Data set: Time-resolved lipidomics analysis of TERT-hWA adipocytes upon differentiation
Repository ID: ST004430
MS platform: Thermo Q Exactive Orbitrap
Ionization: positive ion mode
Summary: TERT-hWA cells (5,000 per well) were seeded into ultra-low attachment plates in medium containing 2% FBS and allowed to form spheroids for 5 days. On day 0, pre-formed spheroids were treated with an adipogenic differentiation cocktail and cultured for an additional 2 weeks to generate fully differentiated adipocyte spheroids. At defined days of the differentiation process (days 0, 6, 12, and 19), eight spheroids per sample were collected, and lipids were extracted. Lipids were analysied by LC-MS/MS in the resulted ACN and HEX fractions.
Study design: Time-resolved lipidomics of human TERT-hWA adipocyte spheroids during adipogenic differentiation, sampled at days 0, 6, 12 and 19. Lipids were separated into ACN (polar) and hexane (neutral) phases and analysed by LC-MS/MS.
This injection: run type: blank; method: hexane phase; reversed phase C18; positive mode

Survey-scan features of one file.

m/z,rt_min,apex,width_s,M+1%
733.4477,8.97,8.5e4,11,-
778.5058,8.97,8.0e4,11,-
269.0746,9.01,5.1e4,417,-
311.1471,9.01,2.9e4,52,-
484.8019,9.01,2.7e4,36,-
313.2355,9.01,2.4e4,11,-
253.1422,9.01,2.4e4,27,-
714.4605,9.06,6.4e4,41,-
624.4187,9.10,1.4e5,8,-
607.3924,9.10,1.3e5,14,-
629.3730,9.10,8.6e4,14,-
708.5131,9.10,4.4e4,22,-
691.4862,9.10,3.8e4,11,-
365.3461,9.10,2.7e4,19,-
504.4995,9.15,7.1e4,19,-
307.8571,9.15,2.8e4,95,-
282.2282,9.15,2.7e4,116,-
614.4577,9.20,1.7e5,11,52
586.4251,9.20,1.6e5,11,44
586.4407,9.20,1.4e5,11,-
713.4572,9.20,1.3e5,38,-
525.3927,9.20,4.1e4,38,-
337.2351,9.24,2.4e4,30,-
335.1751,9.24,2.3e4,44,-
760.2013,9.29,1.3e5,14,70
559.4343,9.29,6.6e4,11,-
285.2428,9.29,3.1e4,97,-
710.4914,9.33,1.6e5,11,-
672.4991,9.33,1.1e5,11,51
572.4887,9.33,9.3e4,16,-
602.4217,9.33,7.6e4,11,-
305.1359,9.33,7.0e4,13,-
565.3874,9.33,5.1e4,14,-
838.8394,9.33,4.8e4,167,-
503.4101,9.33,3.8e4,32,-
548.4686,9.33,3.4e4,30,-
497.8314,9.33,3.1e4,168,-
283.1903,9.33,3.0e4,76,-
640.5882,9.38,5.6e4,22,-
317.3054,9.38,2.8e4,108,-
371.8850,9.38,2.7e4,157,-
268.1547,9.38,2.6e4,43,-
282.1916,9.38,2.3e4,59,-
565.8194,9.38,2.3e4,32,-
507.3478,9.42,1.0e5,11,-
315.1782,9.42,3.7e4,235,-
265.1803,9.42,3.0e4,90,-
286.2016,9.42,3.0e4,170,-
274.1715,9.42,2.7e4,24,-
541.4510,9.42,2.6e4,84,-
385.1539,9.42,2.5e4,19,-
319.2847,9.42,2.5e4,84,-
444.4053,9.42,2.4e4,24,-
311.1469,9.47,2.9e4,65,-
528.7717,9.60,2.5e4,30,-
271.1155,9.65,4.3e4,192,-
256.8508,9.65,3.7e4,119,-
507.8598,9.65,2.7e4,54,-
320.2435,9.65,2.6e4,22,-
328.2483,9.65,2.4e4,24,-
452.3371,9.65,2.4e4,38,-
484.8018,9.65,2.3e4,35,-
582.8634,9.65,2.2e4,19,-
810.7493,9.65,2.0e4,22,-
274.1647,9.69,3.0e4,27,-
433.3655,9.69,2.9e4,27,-
271.1529,9.69,2.4e4,43,-
260.1496,9.69,2.4e4,22,-
344.1048,9.73,4.1e4,385,-
283.1756,9.73,2.9e4,97,-
337.2351,9.73,2.4e4,22,-
287.1547,9.73,2.3e4,46,-
555.3818,9.78,5.1e4,35,-
373.0699,9.78,3.2e4,167,-
383.3312,9.78,3.1e4,11,-
399.1786,9.78,3.0e4,159,-
303.2897,9.78,2.8e4,114,-
261.1312,9.78,2.3e4,22,-
300.1811,9.78,2.2e4,19,-
539.4081,9.83,1.6e5,40,39
517.4262,9.83,1.4e5,40,38
375.0669,9.83,2.7e4,157,-
698.7921,9.83,2.6e4,59,-
447.3803,9.87,3.3e4,13,-
541.4507,9.87,3.1e4,40,-
335.1747,9.87,2.8e4,30,-
562.4840,9.92,1.3e5,35,39
580.4947,9.92,8.6e4,11,-
460.4733,9.92,5.9e4,19,-
299.1469,9.92,3.7e4,216,-
352.2484,9.92,2.9e4,159,-
253.1426,9.92,2.8e4,51,-
692.4815,9.96,1.0e5,11,-
719.8548,9.96,3.4e4,127,-
560.4235,9.96,3.2e4,67,-
330.2641,9.96,2.6e4,51,-
513.3009,10.00,1.9e5,11,-
558.3587,10.00,1.8e5,11,39
1063.5503,10.00,1.7e5,11,73
1042.6206,10.00,1.6e5,11,-
